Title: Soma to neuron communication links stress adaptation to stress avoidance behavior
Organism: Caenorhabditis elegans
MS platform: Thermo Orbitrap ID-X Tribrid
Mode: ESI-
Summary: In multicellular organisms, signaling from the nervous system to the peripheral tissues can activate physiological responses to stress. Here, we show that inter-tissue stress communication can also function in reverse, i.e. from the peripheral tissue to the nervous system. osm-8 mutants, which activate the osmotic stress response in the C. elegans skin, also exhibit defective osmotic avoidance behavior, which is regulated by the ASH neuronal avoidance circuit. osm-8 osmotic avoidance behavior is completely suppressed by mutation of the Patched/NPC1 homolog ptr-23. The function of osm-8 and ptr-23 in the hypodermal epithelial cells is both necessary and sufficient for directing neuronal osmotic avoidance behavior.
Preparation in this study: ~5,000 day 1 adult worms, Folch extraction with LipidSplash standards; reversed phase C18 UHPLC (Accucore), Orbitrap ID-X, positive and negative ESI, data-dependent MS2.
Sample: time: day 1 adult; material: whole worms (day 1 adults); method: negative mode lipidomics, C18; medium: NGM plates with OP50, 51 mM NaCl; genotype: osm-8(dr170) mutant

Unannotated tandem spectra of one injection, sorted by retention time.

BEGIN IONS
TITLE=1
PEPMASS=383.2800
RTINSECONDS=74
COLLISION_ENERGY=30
383.2778 100
376.6884 23
83.1688 20
59.0137 39
END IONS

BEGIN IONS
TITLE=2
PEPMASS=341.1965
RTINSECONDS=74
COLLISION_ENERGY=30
190.0276 50
176.9888 77
175.8569 49
87.0085 79
59.0139 100
END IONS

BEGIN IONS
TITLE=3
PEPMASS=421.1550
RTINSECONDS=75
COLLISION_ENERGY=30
293.7675 48
181.0185 47
113.0614 53
97.0658 66
80.9651 79
71.0424 44
61.9884 62
59.0138 100
END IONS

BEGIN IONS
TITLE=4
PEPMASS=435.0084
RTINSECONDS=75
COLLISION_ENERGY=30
435.0138 77
429.8214 32
374.2448 31
286.9727 100
285.9745 41
284.9749 51
113.0610 60
98.0195 29
97.0657 35
72.0198 34
61.9884 93
59.0138 95
END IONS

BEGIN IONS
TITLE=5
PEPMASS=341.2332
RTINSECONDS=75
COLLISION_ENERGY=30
341.2302 84
176.9891 42
147.9740 41
100.0808 35
88.0073 36
68.0197 33
59.0139 100
END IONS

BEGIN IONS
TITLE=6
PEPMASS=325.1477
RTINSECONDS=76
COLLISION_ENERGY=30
307.2274 15
281.2537 15
281.2141 15
177.0949 100
63.9624 17
59.0138 24
END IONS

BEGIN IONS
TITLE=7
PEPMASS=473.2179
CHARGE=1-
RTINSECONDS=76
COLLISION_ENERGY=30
59.0139 100
END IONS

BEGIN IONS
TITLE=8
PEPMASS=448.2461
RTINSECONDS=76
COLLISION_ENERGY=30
448.2465 18
225.0076 6
61.9882 100
59.0137 5
END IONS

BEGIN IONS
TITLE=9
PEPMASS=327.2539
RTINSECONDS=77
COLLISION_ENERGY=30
327.2567 100
193.2215 17
87.0088 25
59.0139 78
END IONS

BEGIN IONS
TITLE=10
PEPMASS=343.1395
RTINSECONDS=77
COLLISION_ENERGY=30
167.1645 18
87.0096 31
68.9097 19
59.0137 100
55.0391 18
END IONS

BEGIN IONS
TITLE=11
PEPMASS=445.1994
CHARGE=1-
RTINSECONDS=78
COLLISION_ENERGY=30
427.0566 10
385.1799 25
355.1679 41
59.0138 100
END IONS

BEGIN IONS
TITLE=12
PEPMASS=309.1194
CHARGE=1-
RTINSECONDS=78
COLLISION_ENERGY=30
291.1983 6
291.0921 18
249.0987 19
59.0138 100
END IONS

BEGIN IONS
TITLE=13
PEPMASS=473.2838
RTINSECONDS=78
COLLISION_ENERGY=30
473.2819 5
59.0139 100
END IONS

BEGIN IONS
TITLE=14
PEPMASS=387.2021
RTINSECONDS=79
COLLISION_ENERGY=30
387.2054 50
323.7718 20
141.0170 52
87.0085 33
59.0138 100
END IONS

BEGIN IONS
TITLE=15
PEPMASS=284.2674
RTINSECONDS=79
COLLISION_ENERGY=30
284.2681 100
202.9885 8
116.0112 12
115.0405 9
59.0138 17
END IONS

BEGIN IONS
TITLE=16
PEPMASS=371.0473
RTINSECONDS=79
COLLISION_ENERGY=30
353.0365 100
138.0031 10
87.0089 19
59.0139 33
END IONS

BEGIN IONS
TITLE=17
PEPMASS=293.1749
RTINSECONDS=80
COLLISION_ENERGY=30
293.1790 4
234.1054 3
233.1035 77
217.0715 5
59.0138 100
END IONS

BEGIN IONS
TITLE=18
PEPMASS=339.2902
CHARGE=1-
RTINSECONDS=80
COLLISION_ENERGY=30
339.2933 100
207.1447 18
190.1084 16
62.8115 17
61.2684 15
END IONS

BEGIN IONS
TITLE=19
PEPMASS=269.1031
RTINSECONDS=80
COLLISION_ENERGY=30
119.9240 100
END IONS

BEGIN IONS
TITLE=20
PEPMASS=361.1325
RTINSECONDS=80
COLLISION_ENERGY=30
361.1340 63
328.3362 17
301.0291 21
273.1967 17
153.8289 16
59.0172 17
59.0139 100
END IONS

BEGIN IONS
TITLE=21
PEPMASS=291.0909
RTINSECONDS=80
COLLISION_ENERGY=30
80.6055 50
61.7089 50
59.0139 100
END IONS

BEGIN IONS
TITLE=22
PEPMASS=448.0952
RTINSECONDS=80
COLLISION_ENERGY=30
113.0598 4
91.0736 5
61.9883 100
59.0138 7
END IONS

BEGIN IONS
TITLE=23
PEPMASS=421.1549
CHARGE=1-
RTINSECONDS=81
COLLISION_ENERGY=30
367.0889 92
271.7402 55
61.9885 63
59.0139 100
57.0344 81
END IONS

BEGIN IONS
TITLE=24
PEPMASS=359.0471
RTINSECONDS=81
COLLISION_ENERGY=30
299.0252 32
261.7595 5
87.0086 6
59.0138 100
END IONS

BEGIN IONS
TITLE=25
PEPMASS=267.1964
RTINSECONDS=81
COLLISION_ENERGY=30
267.1974 100
88.9094 21
END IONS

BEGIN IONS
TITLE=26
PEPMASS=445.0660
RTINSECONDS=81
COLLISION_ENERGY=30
427.0553 7
385.1789 22
355.1678 41
59.0138 100
END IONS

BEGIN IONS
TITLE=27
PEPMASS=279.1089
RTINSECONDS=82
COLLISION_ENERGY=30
118.6081 97
82.4568 95
58.3940 100
END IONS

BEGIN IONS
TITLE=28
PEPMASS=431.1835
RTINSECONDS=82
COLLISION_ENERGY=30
353.0376 80
93.0836 29
87.0089 29
59.0140 100
52.9448 25
END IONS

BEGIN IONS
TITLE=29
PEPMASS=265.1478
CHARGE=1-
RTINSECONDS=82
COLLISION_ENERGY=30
265.1479 100
96.9600 10
END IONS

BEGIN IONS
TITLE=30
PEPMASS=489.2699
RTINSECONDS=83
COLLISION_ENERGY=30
283.9604 34
215.0175 28
177.0455 36
156.0209 32
149.0614 39
113.0618 44
106.9981 30
102.0418 28
87.0085 38
59.0140 100
58.0863 27
END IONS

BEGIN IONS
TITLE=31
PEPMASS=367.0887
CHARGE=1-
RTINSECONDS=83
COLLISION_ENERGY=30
352.0615 100
126.7260 45
109.3074 41
95.1338 44
92.8505 43
80.1983 41
END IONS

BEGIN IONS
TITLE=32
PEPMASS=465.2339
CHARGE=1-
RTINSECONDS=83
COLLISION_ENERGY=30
277.8967 47
78.0106 51
61.9883 100
57.0772 45
END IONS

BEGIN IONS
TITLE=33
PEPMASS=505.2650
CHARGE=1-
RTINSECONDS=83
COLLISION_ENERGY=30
394.2766 73
379.9855 70
102.9563 68
61.9883 88
59.0140 100
END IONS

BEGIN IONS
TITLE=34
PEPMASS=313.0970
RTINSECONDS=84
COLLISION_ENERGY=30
313.0943 16
242.2949 11
175.9683 11
143.9012 55
91.0220 100
79.9572 27
59.0139 64
END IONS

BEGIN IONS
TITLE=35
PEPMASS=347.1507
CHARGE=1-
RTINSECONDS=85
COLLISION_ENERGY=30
265.1475 95
222.5089 11
167.2480 12
155.4566 13
77.5829 11
61.6808 11
59.0139 100
END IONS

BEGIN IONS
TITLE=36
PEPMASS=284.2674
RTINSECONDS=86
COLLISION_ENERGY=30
284.2678 100
160.9540 11
145.0357 10
91.8709 10
87.0092 10
59.0139 25
END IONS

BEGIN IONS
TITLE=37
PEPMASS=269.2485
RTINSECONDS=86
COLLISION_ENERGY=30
269.2493 100
54.0702 11
END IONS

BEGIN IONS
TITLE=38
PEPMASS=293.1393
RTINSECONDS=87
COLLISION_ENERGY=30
293.1426 100
249.1849 4
237.0769 3
234.1045 3
233.1035 68
217.0719 3
193.1599 6
191.0714 5
163.0036 4
59.0139 85
END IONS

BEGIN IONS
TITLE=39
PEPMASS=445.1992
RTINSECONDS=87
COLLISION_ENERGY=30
427.0574 44
353.0358 31
115.9572 20
59.0137 100
END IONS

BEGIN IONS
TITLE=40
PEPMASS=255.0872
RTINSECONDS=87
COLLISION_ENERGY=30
173.0452 100
END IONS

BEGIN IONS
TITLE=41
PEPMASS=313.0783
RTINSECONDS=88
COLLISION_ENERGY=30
143.9016 6
103.9971 4
91.0219 100
87.0094 6
59.0138 24
50.9335 4
50.9004 4
50.0573 5
END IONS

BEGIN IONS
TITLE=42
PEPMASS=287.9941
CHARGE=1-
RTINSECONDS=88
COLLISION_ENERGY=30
227.9743 9
207.9223 8
59.0138 100
END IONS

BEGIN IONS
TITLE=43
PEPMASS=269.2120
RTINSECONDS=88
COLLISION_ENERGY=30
269.2125 100
72.9934 13
END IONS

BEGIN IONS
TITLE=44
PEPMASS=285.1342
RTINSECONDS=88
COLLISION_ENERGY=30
285.1351 65
59.0139 100
END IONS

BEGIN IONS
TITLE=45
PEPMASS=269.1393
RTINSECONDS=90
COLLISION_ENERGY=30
158.8461 100
END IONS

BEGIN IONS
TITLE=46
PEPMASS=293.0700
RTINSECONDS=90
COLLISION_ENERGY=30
293.0705 86
237.0805 33
233.1042 80
202.0515 25
193.1591 31
191.0717 59
163.0041 60
59.0138 100
END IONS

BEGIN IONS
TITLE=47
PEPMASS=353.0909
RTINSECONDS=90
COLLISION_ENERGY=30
293.0716 43
202.2390 14
199.8255 13
157.1631 15
149.9506 13
59.0137 100
END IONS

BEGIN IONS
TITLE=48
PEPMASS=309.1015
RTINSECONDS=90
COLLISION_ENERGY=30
214.1694 32
150.9893 100
148.0531 39
60.0440 36
END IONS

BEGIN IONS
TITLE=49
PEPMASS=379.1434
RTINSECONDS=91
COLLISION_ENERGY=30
361.1326 100
99.0460 8
97.0664 9
59.0140 21
END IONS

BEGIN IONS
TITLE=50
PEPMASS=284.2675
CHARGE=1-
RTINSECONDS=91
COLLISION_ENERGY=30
284.2678 100
202.9885 9
135.0482 8
120.0056 8
93.1242 10
59.0139 17
END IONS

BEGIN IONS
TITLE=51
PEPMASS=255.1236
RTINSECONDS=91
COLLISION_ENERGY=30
255.1230 100
87.0084 94
END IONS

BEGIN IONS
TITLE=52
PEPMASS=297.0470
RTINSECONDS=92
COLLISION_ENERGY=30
297.0453 100
273.7478 70
54.9176 58
END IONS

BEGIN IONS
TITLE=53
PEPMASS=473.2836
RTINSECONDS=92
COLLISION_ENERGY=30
473.2820 57
87.0087 4
75.9366 4
59.0138 100
58.9364 3
END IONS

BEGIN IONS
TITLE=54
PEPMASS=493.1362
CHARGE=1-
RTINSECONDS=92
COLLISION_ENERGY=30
190.0275 15
112.9852 100
68.9959 18
61.9884 17
59.0138 26
END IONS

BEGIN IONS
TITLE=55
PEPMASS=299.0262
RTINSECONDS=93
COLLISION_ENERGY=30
299.0260 28
282.9949 17
217.0028 100
87.0087 26
59.0139 28
END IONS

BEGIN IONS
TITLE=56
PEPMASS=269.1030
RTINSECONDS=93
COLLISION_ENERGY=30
57.0347 100
END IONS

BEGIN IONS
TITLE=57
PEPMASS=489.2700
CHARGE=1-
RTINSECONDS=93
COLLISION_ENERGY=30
113.0613 78
109.9754 37
97.6036 42
59.0138 100
56.7570 39
END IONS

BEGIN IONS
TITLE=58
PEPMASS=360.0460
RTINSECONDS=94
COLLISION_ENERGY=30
295.2956 22
284.0600 19
80.9564 18
59.0138 100
END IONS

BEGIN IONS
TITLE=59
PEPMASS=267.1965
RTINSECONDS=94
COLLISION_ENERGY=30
267.1977 100
260.9666 37
END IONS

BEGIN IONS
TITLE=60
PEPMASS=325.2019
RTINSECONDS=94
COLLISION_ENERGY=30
55.0121 100
END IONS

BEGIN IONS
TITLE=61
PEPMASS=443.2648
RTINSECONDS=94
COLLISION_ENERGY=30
219.1896 24
192.8052 19
147.9755 19
61.9883 100
59.0138 58
END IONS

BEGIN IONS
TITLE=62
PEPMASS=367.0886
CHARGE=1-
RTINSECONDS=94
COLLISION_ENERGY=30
367.0880 100
358.0183 11
61.9883 13
59.0139 15
59.0103 11
54.0649 11
END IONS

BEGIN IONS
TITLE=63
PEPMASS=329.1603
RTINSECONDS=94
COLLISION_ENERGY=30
329.1630 73
143.0710 26
125.8461 20
87.0086 36
59.0138 100
57.0535 18
57.0348 18
END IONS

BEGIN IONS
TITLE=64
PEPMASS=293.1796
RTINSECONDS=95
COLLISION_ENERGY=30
293.1798 100
233.1042 14
230.0367 14
163.0039 17
96.9605 15
59.0139 28
50.0324 11
END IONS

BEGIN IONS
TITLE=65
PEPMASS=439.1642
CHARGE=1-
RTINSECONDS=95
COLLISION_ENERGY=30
421.1024 8
361.1334 100
182.7941 6
135.1245 7
55.0086 5
END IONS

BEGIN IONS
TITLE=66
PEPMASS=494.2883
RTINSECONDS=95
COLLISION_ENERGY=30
297.2450 100
269.8396 13
112.9857 44
63.9978 15
61.9884 60
END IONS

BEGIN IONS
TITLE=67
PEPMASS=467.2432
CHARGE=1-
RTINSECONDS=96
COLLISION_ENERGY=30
153.8684 11
87.0085 22
61.9882 14
59.0137 100
END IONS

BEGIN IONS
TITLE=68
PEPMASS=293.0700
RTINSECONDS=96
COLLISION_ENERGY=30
293.0716 100
279.1411 11
233.1028 23
191.0736 12
179.1911 12
106.1333 10
102.9727 11
59.0139 21
END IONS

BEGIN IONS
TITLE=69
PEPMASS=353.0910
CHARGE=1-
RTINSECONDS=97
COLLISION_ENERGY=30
293.0708 37
249.4630 5
233.7186 5
123.6784 7
85.2253 5
76.4419 6
59.0138 100
END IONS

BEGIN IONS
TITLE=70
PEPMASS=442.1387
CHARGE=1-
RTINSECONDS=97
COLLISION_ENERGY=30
426.0820 10
98.8673 5
61.9883 100
59.0138 9
END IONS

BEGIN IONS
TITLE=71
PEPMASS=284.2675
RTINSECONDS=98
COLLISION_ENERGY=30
284.2674 100
195.2157 12
165.8285 8
117.8813 11
59.0140 19
END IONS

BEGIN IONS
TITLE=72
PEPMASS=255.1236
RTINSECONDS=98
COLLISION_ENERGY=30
255.1228 100
231.2248 66
END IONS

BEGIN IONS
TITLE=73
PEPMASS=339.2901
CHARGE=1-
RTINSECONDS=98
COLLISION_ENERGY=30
339.2928 100
134.8530 12
110.0374 13
END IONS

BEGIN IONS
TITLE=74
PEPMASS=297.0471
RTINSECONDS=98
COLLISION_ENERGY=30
297.0474 100
79.1129 45
END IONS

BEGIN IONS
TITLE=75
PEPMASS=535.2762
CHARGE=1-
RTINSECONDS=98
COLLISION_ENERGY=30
206.9397 100
89.7760 95
68.5344 91
END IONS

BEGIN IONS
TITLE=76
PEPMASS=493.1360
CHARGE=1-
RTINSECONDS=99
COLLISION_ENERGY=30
440.3466 16
363.7790 16
297.7373 17
112.9856 100
100.9527 15
59.0138 45
END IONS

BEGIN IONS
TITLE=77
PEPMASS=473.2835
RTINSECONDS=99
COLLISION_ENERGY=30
473.2808 100
469.2705 6
314.6888 7
300.8314 6
151.9728 5
84.9148 6
59.0138 52
53.0324 5
END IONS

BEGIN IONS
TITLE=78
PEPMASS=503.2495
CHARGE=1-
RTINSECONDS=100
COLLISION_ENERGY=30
127.2370 56
114.4405 54
66.5798 55
59.0137 100
END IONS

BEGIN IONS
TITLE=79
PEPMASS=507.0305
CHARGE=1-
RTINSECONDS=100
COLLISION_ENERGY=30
371.8668 18
284.9748 100
281.2495 23
106.1339 19
61.9883 38
59.0139 23
END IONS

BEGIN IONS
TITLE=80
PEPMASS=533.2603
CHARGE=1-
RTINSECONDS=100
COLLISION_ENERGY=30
434.1780 100
227.1555 83
127.1341 82
88.9365 80
87.0091 83
61.9885 84
END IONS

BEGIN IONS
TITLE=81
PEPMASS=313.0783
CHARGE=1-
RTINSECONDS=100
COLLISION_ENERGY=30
91.0218 100
59.0138 32
END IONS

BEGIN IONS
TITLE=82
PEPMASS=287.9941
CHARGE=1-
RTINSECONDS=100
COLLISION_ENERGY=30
227.9721 11
203.9722 13
135.1578 6
59.0138 100
END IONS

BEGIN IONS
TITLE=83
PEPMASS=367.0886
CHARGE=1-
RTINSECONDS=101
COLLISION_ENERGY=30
367.0887 100
351.0594 19
194.7957 12
166.0185 13
64.9568 15
END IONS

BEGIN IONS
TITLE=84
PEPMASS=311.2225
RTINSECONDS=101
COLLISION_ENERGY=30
311.2231 100
71.0626 39
END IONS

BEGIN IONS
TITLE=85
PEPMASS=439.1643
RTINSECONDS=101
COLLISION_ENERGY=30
421.1054 38
361.1324 100
282.7484 24
170.9475 34
62.0290 25
END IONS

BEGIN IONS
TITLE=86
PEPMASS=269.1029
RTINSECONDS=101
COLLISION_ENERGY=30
117.1385 100
END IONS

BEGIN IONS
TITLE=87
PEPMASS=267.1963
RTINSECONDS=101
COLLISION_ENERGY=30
267.1974 100
196.1537 43
END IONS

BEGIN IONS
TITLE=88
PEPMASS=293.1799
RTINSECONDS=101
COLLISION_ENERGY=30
293.1795 100
275.0186 24
193.1607 36
59.0140 32
END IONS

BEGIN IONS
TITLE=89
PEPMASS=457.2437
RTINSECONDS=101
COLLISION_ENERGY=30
322.1194 34
131.3793 32
68.7976 34
60.1000 29
59.0137 100
END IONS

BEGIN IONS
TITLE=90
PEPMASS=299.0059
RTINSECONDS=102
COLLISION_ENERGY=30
217.0030 100
122.8917 15
87.0088 21
59.0139 24
END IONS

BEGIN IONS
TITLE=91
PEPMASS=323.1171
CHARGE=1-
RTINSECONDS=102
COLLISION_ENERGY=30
302.1263 11
150.9888 100
83.9723 14
56.9423 11
END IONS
